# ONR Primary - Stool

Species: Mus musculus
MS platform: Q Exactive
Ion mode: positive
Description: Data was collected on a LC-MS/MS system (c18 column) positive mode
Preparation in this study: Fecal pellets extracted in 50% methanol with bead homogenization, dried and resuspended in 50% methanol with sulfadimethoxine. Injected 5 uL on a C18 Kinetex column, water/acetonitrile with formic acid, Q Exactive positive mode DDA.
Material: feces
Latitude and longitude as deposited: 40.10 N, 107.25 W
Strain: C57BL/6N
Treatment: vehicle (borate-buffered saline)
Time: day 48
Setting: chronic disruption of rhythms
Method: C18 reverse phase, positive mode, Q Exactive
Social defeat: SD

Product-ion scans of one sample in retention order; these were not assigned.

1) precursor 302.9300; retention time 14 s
123.0917 (Intensität 170); 158.0810 (Intensität 32); 195.1130 (Intensität 26); 213.1234 (Intensität 999); 243.1707 (Intensität 34); 274.9410 (Intensität 20); 288.1321 (Intensität 24)

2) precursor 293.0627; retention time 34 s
70.0656 (Intensität 39); 89.0036 (Intensität 41); 201.1016 (Intensität 64); 228.0940 (Intensität 49); 247.1057 (Intensität 61); 293.0618 (Intensität 999)

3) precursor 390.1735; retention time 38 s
51.9453 (Intensität 18); 224.0895 (Intensität 151); 232.9604 (Intensität 23); 292.8590 (Intensität 25); 298.1265 (Intensität 121); 344.9975 (Intensität 24); 390.1736 (Intensität 999)

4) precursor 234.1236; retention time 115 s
77.1101 (Intensität 56); 95.0041 (Intensität 64); 97.8713 (Intensität 75); 144.8539 (Intensität 56); 144.9169 (Intensität 59); 156.1382 (Intensität 82); 174.1493 (Intensität 112); 234.1232 (Intensität 999)

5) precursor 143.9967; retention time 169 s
56.9653 (Intensität 36); 71.9525 (Intensität 40); 84.0613 (Intensität 27); 84.9598 (Intensität 999); 102.9702 (Intensität 150); 120.0235 (Intensität 177); 121.9575 (Intensität 29); 121.9663 (Intensität 59); 122.0192 (Intensität 571)

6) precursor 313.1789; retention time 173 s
119.0852 (Intensität 24); 120.0807 (Intensität 999); 121.0841 (Intensität 28); 166.0865 (Intensität 33); 209.1325 (Intensität 33); 234.1404 (Intensität 60); 249.1641 (Intensität 26); 251.1790 (Intensität 23); 252.1504 (Intensität 24); 295.1683 (Intensität 59); 313.1780 (Intensität 173)

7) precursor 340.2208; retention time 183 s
69.0845 (Intensität 30); 143.9287 (Intensität 28); 182.0495 (Intensität 153); 208.0289 (Intensität 196); 237.0898 (Intensität 56); 253.1878 (Intensität 140); 265.0859 (Intensität 165); 272.2299 (Intensität 30); 297.1119 (Intensität 41); 308.0662 (Intensität 35); 310.2089 (Intensität 144); 323.0913 (Intensität 38); 340.2202 (Intensität 999)

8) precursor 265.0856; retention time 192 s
181.8061 (Intensität 66); 247.0752 (Intensität 999); 265.0837 (Intensität 631)

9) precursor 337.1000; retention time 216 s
65.9061 (Intensität 41); 81.0699 (Intensität 74); 94.9411 (Intensität 45); 140.9808 (Intensität 47); 155.0861 (Intensität 47); 209.1325 (Intensität 999); 227.1430 (Intensität 425); 319.2413 (Intensität 430)

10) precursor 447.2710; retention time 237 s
118.0860 (Intensität 394); 279.8363 (Intensität 49); 295.9283 (Intensität 53); 355.2659 (Intensität 54); 374.7986 (Intensität 67); 412.3207 (Intensität 176); 429.3486 (Intensität 95); 447.2712 (Intensität 999)

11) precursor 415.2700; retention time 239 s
62.0601 (Intensität 55); 65.9683 (Intensität 43); 77.9870 (Intensität 62); 145.1008 (Intensität 67); 186.1580 (Intensität 56); 187.7826 (Intensität 51); 298.6999 (Intensität 58); 415.2657 (Intensität 999)

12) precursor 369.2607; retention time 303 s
76.7398 (Intensität 74); 120.4404 (Intensität 72); 207.2817 (Intensität 77); 209.3900 (Intensität 74); 369.2608 (Intensität 999)

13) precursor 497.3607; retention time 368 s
86.0965 (Intensität 45); 184.0732 (Intensität 376); 185.0769 (Intensität 66); 301.1238 (Intensität 34); 309.1671 (Intensität 25); 450.4449 (Intensität 33); 497.3612 (Intensität 999)

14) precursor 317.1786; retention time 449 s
60.9696 (Intensität 67); 70.9638 (Intensität 63); 88.0843 (Intensität 58); 101.9593 (Intensität 66); 317.1786 (Intensität 999)

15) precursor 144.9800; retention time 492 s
62.9294 (Intensität 182); 103.9555 (Intensität 144); 121.9661 (Intensität 999); 144.9821 (Intensität 36)

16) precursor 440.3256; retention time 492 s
158.0339 (Intensität 258); 203.1183 (Intensität 26); 277.2169 (Intensität 23); 289.1248 (Intensität 23); 305.2810 (Intensität 128); 440.3256 (Intensität 999)

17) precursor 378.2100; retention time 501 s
67.0033 (Intensität 68); 77.9564 (Intensität 67); 112.0370 (Intensität 85); 197.9979 (Intensität 75); 335.1666 (Intensität 302); 337.1818 (Intensität 999); 338.1907 (Intensität 89); 355.1935 (Intensität 732)

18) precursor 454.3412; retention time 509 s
59.0203 (Intensität 20); 172.0491 (Intensität 146); 182.9264 (Intensität 22); 219.9654 (Intensität 23); 279.3279 (Intensität 26); 305.2814 (Intensität 111); 405.0308 (Intensität 28); 454.3420 (Intensität 999)

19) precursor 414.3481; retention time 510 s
101.9688 (Intensität 74); 150.0674 (Intensität 339); 151.0751 (Intensität 999); 191.1071 (Intensität 134); 214.2487 (Intensität 83); 414.3497 (Intensität 632)

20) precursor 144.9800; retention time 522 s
62.9294 (Intensität 187); 103.9555 (Intensität 146); 121.9661 (Intensität 999); 144.9820 (Intensität 32)

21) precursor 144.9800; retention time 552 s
62.9294 (Intensität 215); 103.9555 (Intensität 153); 121.9661 (Intensität 999); 144.9822 (Intensität 33)

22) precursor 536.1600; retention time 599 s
73.0471 (Intensität 63); 91.0573 (Intensität 180); 149.0449 (Intensität 151); 167.0553 (Intensität 318); 221.0860 (Intensität 25); 223.0634 (Intensität 26); 239.0955 (Intensität 60); 281.0507 (Intensität 136); 283.0292 (Intensität 30); 299.0612 (Intensität 999); 300.0611 (Intensität 90); 344.9767 (Intensität 111); 359.0294 (Intensität 61); 415.0364 (Intensität 80)

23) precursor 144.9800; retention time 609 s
50.9279 (Intensität 20); 62.9294 (Intensität 143); 80.8934 (Intensität 26); 103.9556 (Intensität 147); 120.9647 (Intensität 120); 121.9662 (Intensität 999); 144.9822 (Intensität 37)

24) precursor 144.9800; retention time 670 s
62.9294 (Intensität 200); 103.9555 (Intensität 125); 120.9648 (Intensität 24); 121.9662 (Intensität 999); 144.9825 (Intensität 25)

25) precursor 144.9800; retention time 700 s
62.9295 (Intensität 253); 103.9556 (Intensität 143); 121.9661 (Intensität 999)

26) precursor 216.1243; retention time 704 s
67.0925 (Intensität 56); 103.9943 (Intensität 66); 125.1249 (Intensität 59); 134.0710 (Intensität 122); 148.0869 (Intensität 83); 216.1259 (Intensität 999)

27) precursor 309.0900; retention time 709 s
66.9952 (Intensität 29); 90.9766 (Intensität 194); 121.9660 (Intensität 46); 138.9921 (Intensität 34); 186.9928 (Intensität 37); 204.0200 (Intensität 36); 210.0087 (Intensität 34); 227.0352 (Intensität 147); 228.0190 (Intensität 69); 229.0152 (Intensität 71); 268.0618 (Intensität 999); 309.0888 (Intensität 121)

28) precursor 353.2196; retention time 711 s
83.0605 (Intensität 47); 109.9092 (Intensität 26); 124.0872 (Intensität 240); 148.0866 (Intensität 197); 149.0910 (Intensität 35); 230.1401 (Intensität 999); 231.1456 (Intensität 24); 310.1881 (Intensität 25)

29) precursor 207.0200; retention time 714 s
83.0605 (Intensität 27); 84.9459 (Intensität 23); 115.9641 (Intensität 999); 116.9721 (Intensität 64); 124.0868 (Intensität 44); 133.9746 (Intensität 321); 148.0871 (Intensität 47); 156.9904 (Intensität 34); 165.1137 (Intensität 84); 165.9909 (Intensität 71); 166.0978 (Intensität 22); 184.0014 (Intensität 121)

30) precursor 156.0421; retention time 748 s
64.9885 (Intensität 39); 72.9374 (Intensität 360); 73.9377 (Intensität 55); 74.0966 (Intensität 60); 90.9477 (Intensität 67); 102.9482 (Intensität 52); 103.0053 (Intensität 37); 113.9639 (Intensität 513); 114.9659 (Intensität 44); 115.9639 (Intensität 69); 130.0630 (Intensität 71); 131.9742 (Intensität 195); 132.9584 (Intensität 67); 142.9669 (Intensität 91); 156.0422 (Intensität 999)
